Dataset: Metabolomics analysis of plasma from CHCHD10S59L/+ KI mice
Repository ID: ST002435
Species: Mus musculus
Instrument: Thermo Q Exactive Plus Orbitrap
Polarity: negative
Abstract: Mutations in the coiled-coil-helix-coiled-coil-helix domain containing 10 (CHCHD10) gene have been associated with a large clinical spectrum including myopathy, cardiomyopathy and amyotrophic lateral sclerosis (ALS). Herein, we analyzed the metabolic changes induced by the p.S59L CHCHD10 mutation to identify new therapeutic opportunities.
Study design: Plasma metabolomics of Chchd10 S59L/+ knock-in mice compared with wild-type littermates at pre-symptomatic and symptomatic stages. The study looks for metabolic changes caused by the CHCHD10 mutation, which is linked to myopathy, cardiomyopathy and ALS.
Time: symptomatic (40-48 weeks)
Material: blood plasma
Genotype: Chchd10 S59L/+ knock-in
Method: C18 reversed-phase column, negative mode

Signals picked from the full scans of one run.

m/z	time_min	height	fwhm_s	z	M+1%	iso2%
257.140	10.57	4.4e5	6	-	-	-
213.113	10.57	5.2e5	5	-	-	-
170.118	10.57	1.9e5	6	-	-	-
272.151	10.57	1.8e5	4	-	-	-
110.975	10.58	2.9e5	2	-	-	-
271.156	10.58	2.9e5	4	-	-	-
114.989	10.58	1.6e5	21	-	-	-
305.137	10.59	4.2e5	4	-	-	-
214.108	10.59	4.0e5	7	-	-	-
552.403	10.59	1.9e5	1	-	-	-
245.013	10.59	3.6e5	5	-	-	-
169.086	10.59	2.8e5	3	-	-	-
403.198	10.59	2.5e5	6	-	-	-
590.393	10.59	2.1e5	4	-	-	-
373.125	10.59	2.0e5	3	-	-	-
413.266	10.60	8.5e5	3	1	15	-
441.171	10.60	6.6e5	4	1	33	-
682.320	10.60	6.5e5	4	-	-	-
453.191	10.60	3.5e5	4	-	-	-
415.282	10.60	2.4e5	3	-	-	-
178.977	10.60	2.0e5	2	-	-	-
168.989	10.60	6.8e5	2	-	-	-
159.102	10.60	6.7e5	9	-	-	-
387.234	10.60	4.4e5	3	-	-	-
273.135	10.60	4.3e5	3	-	-	-
503.215	10.60	3.4e5	3	-	-	-
317.161	10.60	1.9e5	3	-	-	-
102.956	10.61	7.3e5	22	-	-	-
589.390	10.61	6.7e5	3	-	-	-
128.949	10.61	5.9e5	7	-	-	-
90.932	10.61	3.2e5	35	-	-	-
104.953	10.61	2.9e5	20	-	-	-
259.119	10.61	2.2e5	4	-	-	-
129.018	10.61	2.0e5	2	-	-	-
520.911	10.61	2.0e5	5	-	-	-
383.208	10.61	1.7e5	6	-	-	-
194.924	10.61	1.7e5	5	-	-	-
225.133	10.61	1.7e5	4	-	-	-
114.933	10.61	8.1e5	66	-	-	-
146.960	10.61	6.6e5	64	-	-	-
119.034	10.61	4.5e5	56	-	-	-
117.924	10.61	2.7e5	55	-	-	-
136.891	10.61	2.2e5	8	-	-	-
225.113	10.61	1.9e5	4	-	-	-
750.308	10.61	1.8e5	4	-	-	-
97.930	10.61	1.7e5	6	-	-	-
118.926	10.61	5.5e5	4	-	-	-
157.011	10.61	3.0e5	74	-	-	-
457.190	10.61	2.6e5	5	-	-	-
257.176	10.61	2.2e5	4	-	-	-
467.314	10.61	2.0e5	4	-	-	-
246.887	10.61	1.9e5	40	-	-	-
141.091	10.61	1.7e5	3	-	-	-
683.323	10.61	1.7e5	7	-	-	-
132.922	10.62	9.2e5	23	-	-	-
117.918	10.62	8.5e5	25	-	-	-
164.927	10.62	5.8e5	37	-	-	-
134.894	10.62	5.3e5	10	-	-	-
132.867	10.62	2.9e5	22	-	-	-
100.932	10.62	2.4e5	6	-	-	-
366.241	10.62	2.4e5	5	-	-	-
327.193	10.62	2.3e5	6	-	-	-
126.904	10.62	2.1e5	5	-	-	-
276.050	10.62	1.8e5	3	-	-	-
185.081	10.62	2.9e5	5	-	-	-
326.234	10.62	2.9e5	3	-	-	-
110.975	10.62	2.5e5	4	-	-	-
610.301	10.62	1.6e5	6	1	57	-
452.924	10.63	3.0e5	15	-	-	-
166.924	10.63	1.8e5	38	-	-	-
208.061	10.64	5.9e5	4	-	-	-
333.136	10.64	4.8e5	61	-	-	-
388.235	10.64	4.5e5	7	1	20	-
164.071	10.64	3.2e5	4	-	-	-
100.925	10.64	2.7e5	25	-	-	-
612.317	10.64	6.0e5	9	1	40	-
299.150	10.64	4.0e5	3	-	-	-
407.218	10.64	2.8e5	3	-	-	-
199.134	10.65	1.7e5	7	-	-	-
117.918	10.65	7.1e5	9	-	-	-
268.117	10.65	2.5e5	3	-	-	-
118.926	10.66	3.5e5	1	-	-	-
375.259	10.66	8.1e5	9	-	-	-
537.221	10.66	2.1e5	5	-	-	-
255.160	10.66	1.7e5	6	-	-	-
364.227	10.66	1.7e5	8	-	-	-
259.155	10.67	2.2e5	4	-	-	-
118.926	10.67	3.6e5	3	-	-	-
341.245	10.67	2.9e5	3	-	-	-
309.133	10.68	6.5e5	4	1	18	-
153.018	10.68	2.3e5	1	-	-	-
346.235	10.69	2.6e5	3	-	-	-
342.229	10.69	1.8e5	4	-	-	-
538.351	10.70	2.4e5	3	-	-	-
144.074	10.70	2.0e5	10	-	-	-
367.213	10.71	2.3e5	12	-	-	-
225.074	10.71	5.4e5	3	-	-	-
113.096	10.71	1.8e5	3	-	-	-
348.955	10.71	1.7e5	6	-	-	-
235.074	10.71	1.7e5	3	-	-	-
